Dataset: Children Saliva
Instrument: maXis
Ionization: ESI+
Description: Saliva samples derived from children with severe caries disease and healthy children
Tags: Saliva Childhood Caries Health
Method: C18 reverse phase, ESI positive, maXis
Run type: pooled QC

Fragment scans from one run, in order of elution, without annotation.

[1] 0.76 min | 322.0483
322.0455:999
320.2903:282
320.2217:158
308.0314:320
307.2076:68
305.2734:125
290.0164:215
287.1968:95
286.1709:63
281.2526:50
279.1575:51
278.0214:141
260.0095:128
243.1879:53
239.0667:52
227.9841:61
216.0147:61
215.0446:49
212.2407:50
199.1711:107
172.0573:129
157.0824:53
151.0956:50
149.0227:52
111.1161:51
107.0583:100
100.1143:94
89.0574:137

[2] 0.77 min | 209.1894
209.1885:999
192.1320:158
192.0320:99
191.1043:186
191.0329:145
188.0431:177
187.2273:32
185.9793:112
184.9752:41
184.9504:123
180.0804:61
176.9768:91
176.0372:296
168.0453:32
166.9710:145
166.9411:95
162.9679:151
156.9658:147
153.0168:160
146.9716:218
132.9785:180
129.0906:205
128.9522:141
120.9767:234
113.1311:169
111.0772:190
97.9656:212

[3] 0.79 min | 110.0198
110.0183:463
100.0193:341
99.0109:999
98.0107:478
90.0064:478
89.8932:58
89.0104:609

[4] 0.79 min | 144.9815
144.9807:999
139.0388:136
131.9675:96
130.9764:103
129.0568:188
128.0746:213
127.0090:144
126.1020:147
121.9679:786
114.9830:177
109.0996:120
104.9456:158
104.0082:315
102.9439:184
89.0402:51

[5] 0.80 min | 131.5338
123.9716:238
117.9617:190
114.0977:160
113.9634:999
113.0597:424
112.9912:110
104.9584:108
98.9743:188
88.0764:213
84.9533:112

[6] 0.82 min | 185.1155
185.1131:999
169.1274:144
169.0630:144
168.0988:227
167.1535:150
166.9602:242
163.9767:328
163.0177:219
161.9822:72
151.1124:654
146.9592:127
145.9420:127
145.0662:259
143.0251:357
139.0766:213
133.0929:248
131.9741:173
126.9467:89
125.9514:265
124.8351:52
123.1212:507
79.0529:291

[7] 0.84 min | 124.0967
107.0712:999
106.0088:170
97.0660:249

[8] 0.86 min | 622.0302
622.0345:999
557.8305:41
546.0806:40
540.0125:131
489.0728:38
477.9949:47
476.0001:102
473.0293:49
456.0034:47
423.2855:52
415.9704:64
404.9981:46
400.9221:42
393.9659:61
354.7377:52
348.2081:59
336.9372:42
331.9909:57
331.9482:103
311.9626:49
291.9365:39
289.9502:51
288.9882:69
267.9565:51
250.9087:81
248.9727:37
245.9465:44
187.9398:44

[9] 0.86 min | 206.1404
206.1384:999
191.1243:107
189.9629:155
189.1194:113
188.9981:127
188.1501:126
188.1265:133
188.0962:140
187.1277:182
181.9751:124
179.0224:187
175.0202:126
168.0244:113
165.0095:176
155.0257:104
147.0196:140
146.9540:102
145.9308:140
141.9552:127
133.9537:131
131.9872:153
131.0730:155
119.9804:124
117.0161:167
115.0733:506
106.0383:146
101.0945:136
99.0095:302

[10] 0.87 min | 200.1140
182.0820:285
181.1590:460
180.9849:189
176.9673:233
176.0021:192
172.0931:196
170.9761:258
167.1101:391
163.1474:244
159.9660:209
158.9599:220
158.1498:237
158.0072:261
156.1007:206
153.9550:237
142.9762:326
138.9589:343
135.0800:364
128.0770:316
122.0601:285
121.1126:281
116.9770:254
115.9845:384
113.0597:199
112.9606:244
111.1190:669
97.0640:189
91.0412:999

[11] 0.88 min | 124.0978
107.0695:999
105.9349:109
97.0655:126

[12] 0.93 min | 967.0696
923.9968:73
923.0101:223
922.0118:999
789.9858:116
677.9783:59
331.9756:55

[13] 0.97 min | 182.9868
182.9842:258
181.0625:205
176.9833:119
165.1108:373
165.0926:300
161.0133:216
159.9715:673
153.1298:213
152.9534:68
142.1810:95
141.9551:999
140.9589:190
133.0848:163
119.0656:199
113.9615:267
112.0756:166
105.0630:216
97.9708:234
96.9702:222
84.8900:53

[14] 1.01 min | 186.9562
186.9556:476
185.1311:587
181.9511:531
169.1255:785
169.0935:761
168.9591:404
168.0993:349
165.0326:460
164.9495:595
163.9616:579
142.0823:587
133.0972:999
129.9216:143
127.1031:610
118.9617:214
118.9379:642
110.0576:793
109.0997:801

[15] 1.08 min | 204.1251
186.9727:494
186.9526:578
186.1112:999
179.9687:236
176.9853:254
176.0467:323
174.1189:352
169.1236:254
168.9984:149
168.0009:178
164.9658:232
162.9546:102
158.1555:578
151.1399:276
148.0770:280
145.9309:182
145.0129:214
134.9926:236
129.0587:298
128.9536:505
126.9709:265
113.9415:214
105.9329:240
99.0065:73
81.0201:51

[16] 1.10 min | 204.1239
193.9898:565
191.9825:490
187.1100:633
187.0370:496
187.0165:589
186.9636:695
185.0984:763
184.9344:496
181.9527:515
179.9816:651
175.9840:453
175.0439:639
174.9795:999
174.1180:459
172.0932:472
169.1076:558
163.9366:453
162.9682:515
159.0909:441
158.1519:992
158.0012:602
156.1464:496
151.1523:521
146.9605:645
144.9482:534
118.9807:732
117.9374:484
107.0866:478

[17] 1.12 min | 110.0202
110.0197:484
98.5119:999
89.5062:415

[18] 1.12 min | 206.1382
189.1509:774
189.0929:836
188.0946:697
184.0047:712
179.0098:496
176.9697:465
165.9976:209
165.9756:519
164.9937:263
164.9730:132
163.9394:999
153.0907:689
145.9630:534
145.0320:441
135.9451:418
132.9738:387
131.0809:573
123.9586:410
117.0125:689
114.0459:139
106.9936:720
99.0042:503
95.9930:434
94.1281:139

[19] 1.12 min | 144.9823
144.9837:685
131.9628:258
128.9517:202
125.9846:122
122.0247:344
121.9681:999
121.0863:285
101.0838:119
99.0468:290
97.9308:243
84.9585:305

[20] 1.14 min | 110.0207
110.0218:826
97.0272:999
93.0703:536

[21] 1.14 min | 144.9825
131.9668:298
128.9418:349
126.9953:77
121.9648:999
104.0138:425
98.9515:293
75.0239:280

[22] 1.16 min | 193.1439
176.9828:348
176.0354:201
175.0190:999
174.0071:251
169.9601:326
165.0399:168
163.0408:232
158.0218:284
157.9684:199
154.0665:190
153.9554:199
153.9227:193
152.9562:215
151.9493:301
149.0888:320
147.9571:141
147.0184:163
138.0461:240
135.0978:301
133.9626:185
125.0017:232
116.9774:265
116.9601:152
108.9616:182
107.9622:229
106.9923:204
101.0615:439
93.0704:243

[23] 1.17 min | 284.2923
273.9029:185
267.2574:116
267.1736:290
267.1429:366
267.0292:181
265.2160:319
260.0786:192
249.1870:300
244.9742:192
243.0231:286
238.9897:217
238.0048:268
224.9745:300
217.1592:282
213.1076:268
211.1084:224
205.0808:185
183.1134:264
169.2042:181
168.9943:442
158.9946:344
156.1044:235
155.1842:337
129.0974:311
127.1077:224
113.1352:257
99.1187:221
85.1021:999

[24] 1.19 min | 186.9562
186.9545:924
181.9499:641
171.0936:396
168.1074:358
163.9408:364
163.1197:459
163.0181:999
160.0115:528
159.9679:364
145.9300:886
141.9813:421
141.0816:490
128.9513:415
127.0289:295
116.9483:345
98.9706:459

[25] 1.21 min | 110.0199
110.0202:999
99.0173:227
98.0165:333
93.0110:117
90.0074:558

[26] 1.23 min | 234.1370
219.1286:177
218.1135:152
217.1078:999
215.0231:132
207.9903:117
205.9592:146
201.0618:164
194.0315:146
193.0296:130
188.1138:169
187.1235:169
187.0089:152
176.9898:171
175.9732:130
174.0792:205
173.0827:352
171.9828:144
170.1345:160
163.9763:138
157.1312:158
155.0681:329
147.1192:117
146.0599:167
145.9530:127
123.1146:123
116.9634:152
101.0612:210
87.0425:164

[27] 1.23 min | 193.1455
184.0265:449
183.0668:341
178.9884:72
177.1086:273
176.9818:550
176.0229:52
175.9616:217
175.0193:554
174.9916:265
173.0469:337
171.0555:221
165.0403:397
163.0362:297
158.9865:241
151.9523:558
150.9576:289
147.0172:389
137.0320:76
136.0565:44
135.1211:309
135.1054:622
135.0440:277
133.1026:305
125.0013:301
123.9648:999
116.9770:321
106.9667:401
101.0606:361

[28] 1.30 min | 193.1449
193.1420:275
178.0273:203
177.1338:203
175.9866:383
175.1293:178
175.0160:781
169.9565:393
169.9349:270
166.9838:248
157.9680:163
157.0002:248
153.0532:175
153.0180:165
152.9518:441
151.9503:999
147.0399:173
147.0223:163
146.9904:183
146.9429:218
146.0088:190
145.1215:148
138.0411:275
123.9649:265
118.8645:183
117.0184:223
116.9777:165
107.9570:188
106.9927:591

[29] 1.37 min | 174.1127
174.1160:999
156.0983:181
150.0183:143
132.0098:201
128.9485:203
113.9629:97
106.9847:153
102.0539:262
97.9900:137
85.0700:41
82.0301:141

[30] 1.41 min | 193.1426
177.0741:178
176.0152:286
175.9689:160
175.1577:310
175.0185:999
170.9780:262
157.9692:247
157.0042:442
151.9500:316
149.0456:262
146.9757:199
144.9857:280
141.0195:274
139.9832:241
135.0242:184
123.9617:439
117.0866:202
116.9775:220
106.9903:235
101.0602:202
101.0411:250

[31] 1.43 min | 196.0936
196.0924:999
179.0914:241
179.0649:247
176.9713:264
172.9510:176
171.9602:165
163.0429:426
158.9753:176
156.9665:68
153.9455:349
135.1194:199
113.9407:210
110.0064:190
109.9554:241
100.9929:287

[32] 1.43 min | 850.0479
850.0491:557
809.9948:201
808.8674:194
808.5889:166
807.9932:999
763.5441:221
758.2330:150
757.1260:63
747.0530:257
727.6750:178
697.7863:166
636.9739:221
593.2176:158
513.9745:47
504.1970:261
488.9561:186
471.9385:122
456.8568:272
449.9169:47
329.9651:174
208.8398:71
201.0380:75
136.0735:336

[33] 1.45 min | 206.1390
206.1376:999
186.9587:387
184.9835:206
181.9509:85
177.9676:175
175.9788:101
175.0192:247
170.1131:118
166.0266:95
164.9954:92
164.9305:131
163.9359:108
147.0246:154
145.9253:118
139.9678:117
130.9411:129
128.9486:228

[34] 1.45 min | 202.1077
202.1061:999
186.1097:275
185.1539:224
184.1012:198
178.9827:282
177.9783:114
172.1051:259
165.9731:177
159.9680:245
159.1613:142
158.9590:207
158.1511:161
156.0998:433
133.0147:238
130.0504:119
128.9543:193

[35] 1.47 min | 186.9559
186.9548:458
171.0659:721
168.1064:676
168.0857:316
163.9813:233
163.9337:999
163.0210:608
158.1133:541
155.1064:721
153.1304:135
151.1077:496
151.0750:571
146.9863:428
146.9692:406
145.9525:593
145.9276:578
145.1072:128
145.0065:781
130.0825:578
128.9555:398
125.9640:586
123.1160:759
118.9694:503
114.9732:601
97.9686:443

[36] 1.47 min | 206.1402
206.1379:999
202.0363:94
200.9715:107
188.1248:247
187.0233:75
186.9595:191
184.9948:68
175.0231:93
166.0295:81
165.9716:113
163.9277:74
160.1298:38
149.0250:81
145.9283:91
144.9673:100
144.9238:140
143.9265:21
139.9592:86
128.9466:138
115.0779:96
113.9609:81
97.0675:125

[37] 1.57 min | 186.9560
177.0508:688
170.1160:688
168.1022:895
165.0331:570
163.9723:821
163.9344:718
163.0254:888
147.0033:111
145.9694:688
145.9509:488
145.9272:999
145.1219:252
142.9666:362
141.9568:533
114.0936:444
90.9718:473
89.9368:629
83.0070:451

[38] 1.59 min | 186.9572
181.9465:524
171.1407:517
168.0995:829
163.9608:163
154.9569:574
153.1275:581
151.0935:404
148.9540:496
147.0241:701
146.9275:623
145.9480:765
145.0067:999
144.9217:652
141.9545:425
130.9609:149
130.0875:312
118.9406:503
113.9649:198
95.0520:793

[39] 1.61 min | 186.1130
186.1107:999
183.9328:17
181.9483:30
170.1174:60
169.1207:82
168.1001:163
164.1190:38
163.9679:92
163.9410:74
161.9668:78
158.1225:127
153.9488:105
146.9954:95
146.9622:82
145.9282:42
143.9619:101
142.9737:65
129.9522:27
128.9503:138
128.1065:59
127.0372:89
119.9720:113
115.0837:111
114.9539:33
95.0849:44

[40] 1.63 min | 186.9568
186.9581:666
181.9530:442
171.1411:316
169.0797:413
164.9928:373
163.9389:999
163.0117:333
158.1186:356
146.0185:430
145.9611:448
145.9254:465
144.9547:419
131.9665:540
130.0856:563
129.0914:362
128.9484:631
120.9804:344
86.0226:569

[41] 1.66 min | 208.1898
193.1051:724
191.1951:940
191.0492:157
179.0303:108
175.0966:999
166.9872:911
165.9750:568
149.9709:529
134.9746:666
131.0698:803
121.1062:803
117.0902:774
115.0377:861
113.9343:411
97.0641:675

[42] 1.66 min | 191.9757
186.0398:277
175.0181:999
173.0822:208
173.0238:215
169.9581:87
168.0350:281
167.9672:860
165.0126:248
163.0681:219
163.0172:281
158.9969:379
156.1063:346
150.9865:365
150.9576:470
150.9362:262
149.9532:492
148.9527:270
147.0156:284
146.9809:251
142.9813:350
123.9654:204
121.0110:266
117.0910:179
107.9599:346
104.9771:500

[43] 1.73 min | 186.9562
186.9534:255
181.9491:210
171.9878:145
168.1053:206
163.9680:114
163.9420:435
160.0779:69
149.9373:290
147.9714:282
145.9709:454
145.9299:999
145.1029:286
144.9777:316
143.9626:275
137.9890:145
128.9438:217
122.1065:294
105.9330:294
84.9606:347

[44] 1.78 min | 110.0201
110.0182:999
98.0108:392

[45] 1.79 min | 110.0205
99.9514:790
98.9127:177
96.0101:999
86.9992:660
86.0073:999

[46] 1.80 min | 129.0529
129.0528:999
83.0489:551

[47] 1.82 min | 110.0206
110.0221:999
100.0131:470
99.0141:283
90.0064:562
78.0032:462
77.9612:445

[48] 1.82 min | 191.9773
183.8426:53
175.0206:403
168.9609:316
168.0257:104
167.9614:330
163.0202:319
162.9643:224
159.9554:297
151.9524:501
150.9522:215
150.0145:87
149.9567:246
148.0288:165
146.9776:179
145.9838:227
145.0142:241
132.9733:224
125.0030:308
123.9650:999
105.9594:473
102.0113:218
100.9395:207

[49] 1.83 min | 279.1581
274.9671:143
262.0599:190
258.0742:167
248.2793:47
240.0240:138
236.9430:70
235.0171:164
233.0182:261
230.0218:97
218.9317:125
218.1136:120
215.0429:91
213.9173:170
210.9866:143
208.9885:68
195.9561:185
193.9290:141
191.0547:151
168.9926:154
149.0241:999
117.1069:50
105.0984:188

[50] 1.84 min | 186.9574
181.9536:999
170.0809:327
168.0941:294
165.0085:351
163.9409:393
159.1191:308
146.9934:256
145.9539:294
145.9312:478
143.0443:194
142.0818:95
141.9484:246
139.9864:223
128.9519:256
119.8347:85
109.0682:374
102.9607:265

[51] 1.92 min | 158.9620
158.9641:471
154.9951:241
152.9990:175
146.9584:262
141.9660:519
141.9433:190
128.9480:196
124.9976:269
123.0762:229
117.9351:256
116.9757:679
114.0899:398
113.9687:217
113.0614:247
106.9898:999
102.0904:495
97.9675:374
97.1006:290
95.0165:314
